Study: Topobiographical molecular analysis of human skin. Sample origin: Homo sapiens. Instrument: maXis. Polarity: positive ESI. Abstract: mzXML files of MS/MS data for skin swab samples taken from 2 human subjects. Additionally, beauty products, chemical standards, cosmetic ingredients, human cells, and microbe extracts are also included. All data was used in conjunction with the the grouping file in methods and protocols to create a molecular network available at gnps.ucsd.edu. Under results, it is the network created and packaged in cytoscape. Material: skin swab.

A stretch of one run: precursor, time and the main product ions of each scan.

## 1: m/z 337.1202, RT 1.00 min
{"peakList": [[165.922, 80], [187.025, 76], [244.088, 100], [318.067, 76], [335.133, 64]]}

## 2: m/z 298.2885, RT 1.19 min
{"peakList": [[95.049, 8], [163.150, 10], [174.152, 9], [177.024, 8], [187.020, 8], [187.145, 8], [187.168, 13], [213.922, 7], [240.244, 10], [255.230, 9], [257.249, 100], [258.252, 13], [275.254, 20], [289.271, 8]]}

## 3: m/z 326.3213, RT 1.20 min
{"peakList": [[97.102, 6], [117.088, 6], [123.117, 8], [137.133, 11], [139.109, 6], [173.156, 6], [187.167, 6], [233.210, 7], [265.270, 7], [267.267, 14], [268.270, 7], [285.279, 100], [286.280, 31], [303.289, 23]]}

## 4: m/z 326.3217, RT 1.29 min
{"peakList": [[95.085, 15], [111.081, 7], [129.091, 7], [135.116, 7], [153.133, 7], [165.170, 7], [233.213, 9], [267.278, 8], [268.273, 8], [283.264, 9], [285.276, 100], [286.283, 21], [303.289, 29], [304.288, 8]]}

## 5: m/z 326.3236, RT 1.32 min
{"peakList": [[98.989, 5], [113.134, 13], [153.160, 6], [167.135, 7], [168.155, 6], [169.198, 6], [250.025, 7], [267.267, 10], [268.269, 8], [285.279, 100], [286.282, 18], [295.089, 6], [302.993, 8], [303.287, 15]]}

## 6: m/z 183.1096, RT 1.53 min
{"peakList": [[97.975, 29], [99.969, 40], [107.057, 36], [113.100, 30], [113.965, 21], [125.059, 30], [141.959, 60], [155.071, 27], [159.969, 54], [165.088, 100], [166.091, 27], [181.083, 54], [181.124, 20]]}

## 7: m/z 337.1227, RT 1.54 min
{"peakList": [[126.097, 81], [142.013, 77], [181.083, 45], [183.099, 100], [193.099, 65], [227.144, 61], [273.077, 68], [335.103, 68], [335.138, 52]]}

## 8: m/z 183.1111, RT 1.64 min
{"peakList": [[97.969, 100], [113.056, 29], [125.059, 33], [125.103, 31], [137.104, 31], [141.957, 40], [143.960, 31], [146.059, 36], [153.978, 31], [157.910, 29], [165.087, 57], [167.058, 35], [171.080, 31], [181.084, 49]]}

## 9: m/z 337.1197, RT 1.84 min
{"peakList": [[105.035, 29], [181.082, 100], [183.100, 25], [184.100, 23], [185.993, 27], [193.035, 23], [226.085, 24], [277.080, 24], [314.143, 23], [335.208, 23]]}

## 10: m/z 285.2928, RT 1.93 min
{"peakList": [[103.076, 100], [107.089, 51], [111.079, 51], [115.111, 53], [121.103, 93], [147.971, 49], [177.159, 51], [198.045, 62], [201.185, 76], [215.193, 64], [223.093, 53], [229.216, 87], [248.255, 56], [264.055, 51]]}

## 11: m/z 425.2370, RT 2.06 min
{"peakList": [[123.044, 12], [124.047, 13], [139.040, 23], [147.044, 17], [165.054, 13], [223.095, 41], [223.979, 7], [225.110, 56], [231.076, 6], [291.087, 100], [292.088, 13], [293.093, 9], [344.001, 13], [423.135, 8]]}

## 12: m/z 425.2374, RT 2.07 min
{"peakList": [[115.051, 7], [123.043, 22], [124.047, 6], [136.967, 7], [139.039, 33], [147.041, 11], [161.060, 9], [165.055, 8], [223.094, 45], [225.111, 25], [291.087, 100], [292.092, 16], [344.000, 6], [403.039, 7]]}

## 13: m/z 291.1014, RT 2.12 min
{"peakList": [[119.048, 8], [123.044, 54], [124.047, 9], [139.039, 100], [140.041, 8], [147.044, 13], [151.039, 5], [163.038, 6], [165.055, 15], [169.050, 5], [207.064, 22], [249.077, 5], [273.075, 12]]}

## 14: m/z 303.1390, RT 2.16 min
{"peakList": [[94.039, 15], [107.047, 7], [113.058, 6], [122.035, 29], [137.059, 100], [141.066, 6], [149.115, 6], [151.035, 8], [152.045, 6], [153.071, 6], [155.123, 6], [235.130, 7], [273.111, 9], [301.120, 7]]}

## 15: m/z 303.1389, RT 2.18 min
{"peakList": [[94.039, 8], [122.037, 36], [137.059, 100], [138.064, 12], [151.038, 7], [152.062, 10], [167.067, 8], [169.068, 7], [181.063, 7], [197.062, 10], [241.089, 12], [273.110, 8], [274.117, 12], [285.283, 7]]}

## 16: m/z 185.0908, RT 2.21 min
{"peakList": [[95.011, 8], [96.015, 8], [113.964, 13], [123.079, 14], [125.059, 36], [137.098, 8], [138.030, 8], [145.929, 8], [149.065, 13], [153.054, 100], [154.059, 19], [155.071, 11], [169.123, 9], [170.056, 12]]}

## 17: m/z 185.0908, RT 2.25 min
{"peakList": [[95.010, 9], [99.043, 9], [110.037, 14], [111.042, 10], [125.059, 31], [139.036, 30], [145.929, 9], [153.055, 100], [154.061, 39], [155.035, 9], [155.066, 11], [165.091, 12], [170.057, 16], [171.062, 8]]}

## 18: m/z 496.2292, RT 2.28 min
{"peakList": [[125.060, 10], [133.050, 13], [139.036, 10], [153.053, 24], [185.082, 100], [209.082, 19], [227.093, 35], [263.090, 12], [269.093, 12], [281.103, 11], [299.107, 19], [311.112, 12], [317.119, 18], [347.131, 12]]}

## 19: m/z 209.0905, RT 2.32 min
{"peakList": [[103.054, 25], [133.097, 34], [148.080, 28], [149.060, 54], [152.047, 43], [153.056, 30], [166.065, 19], [167.068, 28], [171.101, 33], [178.064, 54], [179.035, 33], [194.059, 100], [195.057, 60]]}

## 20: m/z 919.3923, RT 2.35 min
{"peakList": [[229.918, 30], [247.934, 53], [319.936, 48], [321.930, 41], [453.951, 35], [543.962, 27], [545.952, 25], [563.969, 42], [565.961, 37], [657.974, 28], [675.985, 30], [677.978, 100], [789.992, 99], [791.000, 27]]}

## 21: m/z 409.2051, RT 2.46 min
{"peakList": [[123.077, 71], [207.057, 54], [207.143, 60], [209.084, 49], [223.099, 74], [241.146, 57], [278.157, 100], [294.085, 54], [327.083, 54], [407.206, 49]]}

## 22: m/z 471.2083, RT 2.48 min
{"peakList": [[121.065, 45], [180.071, 50], [191.071, 68], [206.063, 45], [209.081, 75], [211.096, 48], [244.088, 100], [253.138, 48], [283.148, 75], [324.106, 45], [344.057, 59], [382.965, 55], [387.136, 50], [443.194, 50]]}

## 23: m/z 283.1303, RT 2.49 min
{"peakList": [[105.065, 22], [117.091, 26], [122.018, 23], [125.101, 29], [135.111, 26], [181.046, 26], [191.104, 27], [211.097, 26], [220.063, 27], [222.035, 27], [227.111, 23], [265.135, 52], [270.109, 23], [281.134, 100]]}

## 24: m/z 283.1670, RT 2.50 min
{"peakList": [[95.088, 45], [97.068, 43], [103.074, 43], [115.074, 49], [121.030, 47], [126.135, 45], [140.041, 43], [167.109, 72], [177.167, 45], [189.990, 68], [209.116, 57], [249.256, 45], [265.142, 100], [281.132, 81]]}

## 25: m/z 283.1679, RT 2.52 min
{"peakList": [[95.083, 28], [98.976, 36], [111.132, 25], [143.086, 40], [145.126, 26], [173.152, 25], [184.125, 25], [191.181, 25], [206.065, 39], [227.074, 45], [247.140, 31], [251.088, 100], [265.142, 55], [281.137, 98]]}

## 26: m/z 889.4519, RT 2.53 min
{"peakList": [[175.074, 8], [193.086, 26], [199.111, 11], [211.110, 12], [217.122, 9], [235.121, 13], [265.143, 100], [266.149, 29], [283.156, 11], [427.197, 10], [445.208, 45], [446.214, 10], [467.193, 8], [579.158, 11]]}

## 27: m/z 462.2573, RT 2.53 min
{"peakList": [[111.086, 5], [132.092, 5], [144.093, 8], [159.083, 7], [181.055, 5], [247.133, 11], [248.133, 8], [265.142, 100], [266.147, 9], [267.147, 6], [281.089, 5], [283.153, 10], [374.138, 5], [446.229, 5]]}

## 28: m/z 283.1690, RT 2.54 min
{"peakList": [[103.078, 29], [105.069, 54], [118.041, 27], [163.157, 27], [181.086, 32], [197.073, 31], [201.184, 31], [210.092, 30], [211.103, 29], [245.089, 29], [251.082, 32], [251.131, 29], [265.141, 52], [281.137, 100]]}

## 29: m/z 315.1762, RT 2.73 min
{"peakList": [[107.048, 8], [131.045, 7], [149.059, 19], [162.103, 6], [199.074, 8], [211.075, 37], [212.077, 6], [225.092, 19], [237.091, 17], [241.086, 7], [279.139, 100], [280.142, 25], [297.149, 18], [298.151, 8]]}

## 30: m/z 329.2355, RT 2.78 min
{"peakList": [[123.985, 30], [149.060, 100], [151.151, 28], [155.103, 51], [177.040, 30], [211.073, 73], [249.085, 39], [259.119, 34], [286.281, 42], [295.137, 53], [301.085, 30], [311.203, 36], [312.192, 51], [327.212, 53]]}

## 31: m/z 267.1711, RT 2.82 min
{"peakList": [[111.046, 18], [117.069, 17], [127.115, 18], [129.065, 25], [135.077, 17], [147.117, 17], [191.114, 20], [209.116, 17], [211.110, 17], [229.120, 17], [249.115, 36], [264.734, 17], [265.104, 92], [265.139, 100]]}

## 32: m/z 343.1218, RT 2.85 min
{"peakList": [[97.028, 5], [105.033, 4], [140.047, 5], [145.048, 5], [153.053, 4], [155.071, 7], [163.076, 6], [181.050, 100], [182.053, 10], [199.060, 18], [325.091, 16], [326.097, 4]]}

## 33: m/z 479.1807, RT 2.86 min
{"peakList": [[140.045, 10], [151.038, 11], [153.055, 25], [154.057, 9], [160.054, 7], [181.050, 100], [182.054, 9], [199.062, 8], [231.065, 11], [297.150, 10], [315.127, 7], [343.104, 10], [461.143, 8], [476.124, 10]]}

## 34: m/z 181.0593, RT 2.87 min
{"peakList": [[109.030, 48], [110.034, 45], [123.006, 55], [137.060, 80], [137.098, 52], [142.031, 57], [142.969, 45], [147.046, 52], [151.024, 45], [151.112, 48], [153.054, 100], [155.102, 50], [165.085, 57], [165.129, 45]]}

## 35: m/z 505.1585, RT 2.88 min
{"peakList": [[125.054, 27], [133.101, 36], [135.080, 53], [177.167, 29], [195.182, 27], [209.050, 38], [209.151, 100], [213.053, 29], [219.067, 36], [231.062, 27], [265.140, 61], [315.155, 30], [372.216, 30], [502.129, 29]]}

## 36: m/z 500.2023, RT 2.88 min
{"peakList": [[99.042, 9], [133.101, 13], [135.081, 9], [137.095, 9], [138.104, 9], [153.051, 9], [181.049, 100], [182.048, 9], [191.142, 13], [199.062, 13], [255.169, 9], [257.050, 9], [343.108, 13], [359.105, 16]]}

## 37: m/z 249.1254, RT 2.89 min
{"peakList": [[109.064, 47], [115.054, 49], [131.088, 44], [141.071, 47], [143.104, 40], [144.051, 65], [146.040, 40], [170.075, 77], [187.074, 67], [189.092, 60], [204.078, 100], [221.116, 54], [231.099, 61], [233.079, 91]]}

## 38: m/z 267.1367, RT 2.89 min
{"peakList": [[99.045, 10], [115.056, 13], [116.061, 14], [128.062, 14], [129.068, 21], [173.058, 14], [187.076, 9], [207.101, 10], [214.145, 8], [219.100, 11], [231.106, 9], [249.111, 100], [250.120, 21], [265.143, 30]]}

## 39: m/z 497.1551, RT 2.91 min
{"peakList": [[108.020, 5], [140.046, 9], [153.055, 6], [181.050, 100], [182.052, 23], [199.060, 19], [325.090, 17], [326.094, 6], [343.103, 20]]}

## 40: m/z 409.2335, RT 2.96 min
{"peakList": [[111.011, 12], [113.027, 17], [123.042, 8], [131.035, 14], [145.018, 8], [149.046, 8], [157.051, 12], [164.142, 10], [247.085, 100], [265.097, 29], [266.101, 13], [339.155, 10], [363.207, 9], [407.208, 10]]}

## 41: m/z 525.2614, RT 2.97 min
{"peakList": [[137.060, 100], [138.064, 15], [163.076, 24], [181.049, 17], [189.088, 15], [199.064, 12], [203.108, 18], [295.133, 27], [296.135, 16], [327.158, 72], [328.161, 13], [343.104, 13], [345.169, 15], [365.131, 26]]}

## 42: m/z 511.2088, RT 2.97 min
{"peakList": [[125.057, 5], [179.076, 5], [181.050, 48], [189.035, 5], [199.058, 5], [203.108, 6], [219.098, 6], [267.156, 100], [268.161, 29], [318.163, 5], [325.086, 7], [343.102, 10], [344.107, 5], [449.136, 6]]}

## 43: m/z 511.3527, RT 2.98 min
{"peakList": [[181.048, 16], [267.157, 100], [268.161, 19], [269.160, 5]]}

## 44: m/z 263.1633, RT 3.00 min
{"peakList": [[107.084, 10], [109.104, 9], [125.096, 50], [126.097, 10], [153.093, 11], [171.102, 39], [182.107, 27], [189.112, 57], [190.113, 10], [227.128, 100], [227.163, 27], [228.131, 21], [245.138, 94], [246.140, 12]]}

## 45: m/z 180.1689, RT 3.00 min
{"peakList": [[89.060, 10], [101.097, 12], [107.049, 13], [107.070, 48], [119.050, 13], [123.045, 9], [133.063, 16], [147.044, 51], [148.046, 14], [151.075, 11], [154.073, 13], [161.059, 44], [163.024, 10], [163.133, 100]]}

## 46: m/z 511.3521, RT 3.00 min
{"peakList": [[141.116, 5], [169.055, 6], [181.049, 17], [199.060, 7], [237.027, 5], [238.130, 5], [265.141, 5], [267.157, 100], [268.161, 13], [330.139, 5], [347.120, 5], [368.102, 5], [376.106, 5], [509.268, 6]]}

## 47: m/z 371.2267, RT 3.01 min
{"peakList": [[91.051, 15], [115.056, 12], [121.102, 16], [122.072, 21], [133.101, 100], [134.107, 12], [135.081, 23], [137.096, 45], [149.135, 27], [173.133, 17], [191.142, 86], [192.147, 18], [209.153, 47], [210.157, 19]]}

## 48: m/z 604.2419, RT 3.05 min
{"peakList": [[98.973, 26], [107.088, 26], [108.062, 30], [137.060, 51], [167.067, 27], [181.053, 51], [197.081, 100], [217.094, 34], [292.047, 29], [331.121, 50], [401.263, 27], [439.134, 27], [441.137, 46], [509.280, 31]]}

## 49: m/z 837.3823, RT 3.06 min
{"peakList": [[167.071, 46], [173.059, 25], [187.076, 17], [190.061, 24], [205.088, 50], [217.086, 23], [235.097, 33], [247.099, 16], [265.107, 93], [266.109, 20], [330.111, 33], [383.150, 16], [401.160, 100], [402.164, 18]]}

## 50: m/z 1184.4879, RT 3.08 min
{"peakList": [[185.041, 4], [309.094, 5], [441.151, 14], [442.163, 4], [603.207, 100], [604.207, 27], [605.215, 5]]}

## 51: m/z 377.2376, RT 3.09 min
{"peakList": [[97.101, 6], [107.086, 4], [121.064, 5], [125.095, 17], [149.056, 4], [150.065, 6], [171.102, 100], [172.106, 19], [189.113, 86], [190.115, 10], [248.139, 36]]}

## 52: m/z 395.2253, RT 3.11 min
{"peakList": [[119.052, 23], [121.104, 21], [131.075, 24], [167.043, 23], [167.079, 22], [183.064, 23], [185.117, 23], [198.090, 27], [298.119, 35], [300.124, 23], [310.083, 24], [358.210, 23], [379.175, 23], [393.187, 100]]}

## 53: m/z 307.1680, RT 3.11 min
{"peakList": [[94.065, 32], [151.049, 45], [162.140, 40], [171.067, 38], [175.069, 32], [205.059, 34], [205.120, 31], [220.098, 37], [247.088, 32], [251.127, 34], [284.127, 32], [289.148, 34], [291.198, 43], [305.136, 100]]}

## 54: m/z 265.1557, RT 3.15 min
{"peakList": [[116.062, 40], [155.063, 36], [155.109, 89], [173.058, 85], [173.118, 33], [190.060, 64], [191.108, 33], [192.108, 33], [201.085, 37], [205.085, 100], [209.116, 97], [231.144, 86], [249.147, 81], [263.124, 71]]}

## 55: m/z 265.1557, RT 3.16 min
{"peakList": [[105.071, 36], [136.123, 34], [139.071, 36], [155.105, 33], [191.109, 33], [205.092, 40], [205.124, 48], [209.116, 100], [212.038, 34], [221.155, 34], [229.143, 62], [247.135, 52], [249.150, 96], [263.122, 67]]}

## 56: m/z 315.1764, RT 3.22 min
{"peakList": [[107.049, 100], [121.063, 11], [133.065, 68], [134.066, 13], [149.059, 42], [165.070, 10], [177.090, 12], [191.105, 17], [205.070, 9], [237.090, 28], [238.097, 10], [281.175, 11], [295.132, 26], [296.136, 13]]}

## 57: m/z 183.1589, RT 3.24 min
{"peakList": [[91.058, 11], [97.969, 11], [99.086, 12], [113.079, 11], [113.966, 11], [122.947, 9], [123.044, 26], [123.082, 11], [133.060, 11], [137.095, 10], [145.076, 14], [156.138, 100], [157.143, 35], [165.098, 11]]}

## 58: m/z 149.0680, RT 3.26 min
{"peakList": [[85.046, 4], [105.034, 100], [105.069, 5], [106.036, 9], [107.035, 5], [119.087, 6], [144.985, 5]]}

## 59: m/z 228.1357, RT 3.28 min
{"peakList": [[105.034, 29], [106.036, 4], [137.097, 5], [149.060, 100], [150.064, 21], [167.143, 5], [211.099, 4]]}

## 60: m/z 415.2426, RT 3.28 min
{"peakList": [[105.035, 7], [203.068, 6], [205.081, 7], [233.078, 100], [234.079, 16], [235.081, 7], [258.093, 7], [263.096, 7], [276.118, 8], [300.210, 6], [311.120, 8], [362.251, 7], [397.131, 7], [413.235, 7]]}

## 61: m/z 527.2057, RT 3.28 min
{"peakList": [[126.032, 9], [137.060, 8], [153.058, 13], [181.049, 100], [182.052, 14], [185.082, 27], [186.083, 9], [199.061, 10], [293.092, 9], [317.078, 8], [319.156, 12], [325.092, 20], [343.101, 24], [480.102, 9]]}

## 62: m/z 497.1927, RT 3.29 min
{"peakList": [[125.058, 11], [151.040, 100], [152.045, 9], [153.054, 16], [154.062, 9], [169.050, 23], [185.081, 33], [275.090, 7], [279.140, 7], [295.080, 29], [297.146, 11], [313.092, 38], [314.095, 11], [315.156, 8]]}

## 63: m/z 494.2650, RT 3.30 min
{"peakList": [[125.059, 9], [145.049, 9], [151.039, 100], [154.061, 9], [169.051, 15], [185.079, 38], [223.077, 10], [279.141, 11], [295.080, 27], [297.148, 21], [298.145, 15], [299.177, 8], [313.094, 33], [314.096, 17]]}

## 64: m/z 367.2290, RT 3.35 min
{"peakList": [[88.113, 8], [151.146, 8], [165.070, 8], [190.983, 10], [195.098, 14], [251.127, 18], [252.126, 12], [291.159, 17], [293.139, 9], [309.164, 24], [349.211, 14], [365.136, 100], [365.193, 13], [365.224, 10]]}

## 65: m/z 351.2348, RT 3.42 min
{"peakList": [[141.066, 27], [183.101, 29], [203.059, 26], [232.082, 27], [235.093, 100], [236.042, 29], [236.100, 37], [269.204, 27], [289.134, 40], [293.134, 71], [297.131, 27], [307.145, 63], [326.052, 27], [333.205, 42]]}

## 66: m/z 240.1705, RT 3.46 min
{"peakList": [[101.057, 15], [111.046, 20], [129.052, 9], [147.051, 10], [149.054, 11], [167.012, 12], [183.100, 14], [188.067, 18], [193.058, 10], [201.113, 100], [202.076, 11], [203.074, 10], [207.097, 12], [229.090, 39]]}

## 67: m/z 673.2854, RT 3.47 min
{"peakList": [[153.054, 8], [181.051, 100], [182.051, 14], [183.052, 7], [199.061, 12], [221.096, 7], [289.186, 7], [313.096, 10], [314.096, 7], [325.092, 8], [331.156, 25], [332.157, 7], [343.101, 30], [344.101, 7]]}

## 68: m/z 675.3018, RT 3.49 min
{"peakList": [[125.059, 7], [137.059, 16], [151.039, 97], [152.041, 15], [169.049, 23], [181.049, 31], [295.082, 9], [313.091, 100], [314.094, 16], [327.159, 14], [331.153, 5], [343.099, 16], [344.106, 5], [345.168, 5]]}

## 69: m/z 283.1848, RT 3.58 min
{"peakList": [[107.049, 100], [108.054, 6], [121.100, 5], [133.062, 9], [147.080, 10], [189.127, 29], [190.135, 5], [211.075, 5], [223.092, 12]]}

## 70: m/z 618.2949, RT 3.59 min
{"peakList": [[108.053, 49], [239.103, 56], [309.184, 40], [317.124, 46], [407.917, 47], [415.914, 47], [434.754, 42], [459.535, 42], [472.146, 82], [472.543, 51], [560.022, 46], [590.485, 47], [614.753, 100], [615.753, 72]]}

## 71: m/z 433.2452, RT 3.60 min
{"peakList": [[107.050, 46], [121.064, 11], [131.050, 33], [147.081, 12], [187.113, 11], [203.067, 12], [213.120, 13], [223.091, 26], [307.170, 100], [308.175, 26], [349.180, 22], [361.179, 36], [379.193, 11], [431.241, 13]]}

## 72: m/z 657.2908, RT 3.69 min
{"peakList": [[107.049, 9], [109.070, 5], [121.100, 5], [149.060, 5], [153.058, 10], [181.050, 100], [182.052, 18], [199.061, 7], [258.144, 5], [307.078, 5], [316.156, 5], [321.142, 11], [339.157, 6], [343.100, 45]]}

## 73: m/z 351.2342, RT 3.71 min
{"peakList": [[143.107, 26], [144.961, 24], [164.121, 30], [243.110, 26], [244.057, 27], [259.171, 41], [317.100, 26], [317.205, 24], [332.673, 34], [335.190, 26], [348.196, 24], [349.159, 76], [349.201, 100], [349.325, 29]]}

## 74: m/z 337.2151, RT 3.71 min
{"peakList": [[95.090, 45], [109.066, 39], [129.086, 37], [186.010, 37], [199.127, 41], [223.060, 45], [233.149, 43], [249.058, 37], [251.089, 55], [279.162, 37], [280.066, 37], [293.179, 43], [335.183, 100], [335.216, 55]]}

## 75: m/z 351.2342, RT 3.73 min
{"peakList": [[109.106, 13], [127.088, 13], [179.113, 13], [181.081, 22], [182.937, 14], [196.097, 23], [221.108, 13], [229.075, 13], [233.123, 14], [256.817, 14], [267.159, 17], [290.046, 15], [349.165, 26], [349.197, 100]]}

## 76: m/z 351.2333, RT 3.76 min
{"peakList": [[99.046, 15], [115.056, 18], [119.085, 20], [151.114, 15], [154.998, 15], [211.134, 24], [213.024, 15], [235.178, 15], [236.947, 15], [247.089, 15], [268.099, 16], [333.213, 18], [349.160, 32], [349.198, 100]]}

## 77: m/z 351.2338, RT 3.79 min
{"peakList": [[143.083, 19], [147.116, 20], [151.115, 28], [161.096, 16], [178.997, 18], [190.132, 22], [223.084, 17], [251.105, 19], [263.109, 26], [268.158, 20], [307.864, 19], [312.096, 21], [336.192, 24], [349.200, 100]]}

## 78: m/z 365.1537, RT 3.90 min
{"peakList": [[105.035, 35], [121.067, 50], [143.092, 37], [167.066, 69], [174.102, 41], [267.156, 63], [285.106, 39], [287.124, 37], [289.081, 39], [320.176, 43], [321.098, 43], [347.228, 37], [363.174, 56], [363.219, 100]]}

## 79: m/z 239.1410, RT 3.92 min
{"peakList": [[95.084, 4], [105.032, 40], [106.037, 9], [113.062, 5], [163.075, 100], [164.078, 15], [181.087, 4], [201.084, 4], [221.120, 4]]}

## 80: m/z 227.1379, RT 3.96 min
{"peakList": [[105.033, 24], [121.021, 26], [123.079, 28], [127.106, 26], [135.114, 25], [139.989, 24], [144.000, 25], [149.060, 100], [163.066, 25], [163.941, 26], [171.036, 26], [191.148, 28], [204.965, 45], [207.142, 29]]}

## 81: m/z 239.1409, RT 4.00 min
{"peakList": [[105.033, 52], [163.076, 100], [164.078, 11]]}

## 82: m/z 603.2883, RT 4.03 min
{"peakList": [[105.067, 10], [121.065, 10], [125.059, 10], [127.079, 9], [153.125, 10], [176.012, 9], [237.091, 10], [261.111, 43], [324.055, 10], [365.135, 100], [366.135, 12], [367.197, 10], [385.198, 9], [564.200, 15]]}

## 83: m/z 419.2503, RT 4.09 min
{"peakList": [[125.096, 12], [171.104, 11], [189.109, 7], [213.113, 42], [214.117, 6], [227.128, 56], [228.131, 9], [231.122, 31], [232.129, 8], [245.140, 33], [383.206, 49], [384.203, 8], [401.218, 100], [402.224, 26]]}

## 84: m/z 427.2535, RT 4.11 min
{"peakList": [[143.102, 53], [226.010, 53], [227.127, 100], [236.981, 53], [245.141, 53], [261.107, 63], [310.104, 56], [327.101, 53], [339.368, 60], [366.075, 63], [411.144, 74], [411.221, 58], [413.219, 74], [424.411, 53]]}

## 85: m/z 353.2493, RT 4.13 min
{"peakList": [[133.086, 27], [139.109, 29], [167.104, 24], [195.100, 31], [209.087, 25], [209.128, 27], [211.220, 24], [225.108, 28], [237.152, 29], [295.120, 26], [312.033, 24], [314.048, 27], [333.166, 24], [351.210, 100]]}

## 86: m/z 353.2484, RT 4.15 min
{"peakList": [[112.954, 20], [195.095, 18], [209.113, 22], [227.087, 22], [238.047, 23], [263.164, 20], [271.217, 20], [325.072, 20], [335.210, 20], [350.203, 16], [351.176, 54], [351.215, 100]]}

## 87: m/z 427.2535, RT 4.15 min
{"peakList": [[196.100, 19], [219.102, 23], [229.135, 20], [284.063, 25], [313.200, 18], [341.253, 25], [347.139, 19], [359.271, 18], [369.201, 30], [388.169, 19], [395.270, 19], [412.059, 24], [425.215, 47], [425.253, 100]]}

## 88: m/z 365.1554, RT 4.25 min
{"peakList": [[122.043, 70], [147.080, 77], [149.058, 63], [165.126, 77], [167.068, 73], [219.117, 90], [225.153, 77], [271.067, 70], [291.089, 67], [345.135, 77], [347.212, 100], [351.178, 77], [363.175, 93], [363.251, 67]]}

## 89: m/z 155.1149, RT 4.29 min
{"peakList": [[95.049, 8], [95.082, 6], [107.087, 7], [109.101, 100], [110.106, 14], [111.106, 6], [112.039, 7], [113.962, 6], [119.084, 5], [132.982, 6], [137.096, 16]]}

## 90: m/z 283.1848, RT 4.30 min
{"peakList": [[96.052, 5], [107.049, 100], [108.052, 9], [109.054, 7], [133.063, 10], [147.079, 11], [149.095, 7], [149.134, 6], [189.127, 20], [190.129, 8], [195.062, 6], [198.051, 6], [204.137, 6], [224.113, 6]]}

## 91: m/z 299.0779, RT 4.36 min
{"peakList": [[105.069, 16], [107.049, 100], [108.053, 18], [117.093, 9], [131.978, 9], [133.063, 21], [134.069, 17], [216.003, 9], [221.200, 9], [225.046, 9], [242.107, 18], [256.164, 9], [257.246, 24], [275.131, 13]]}
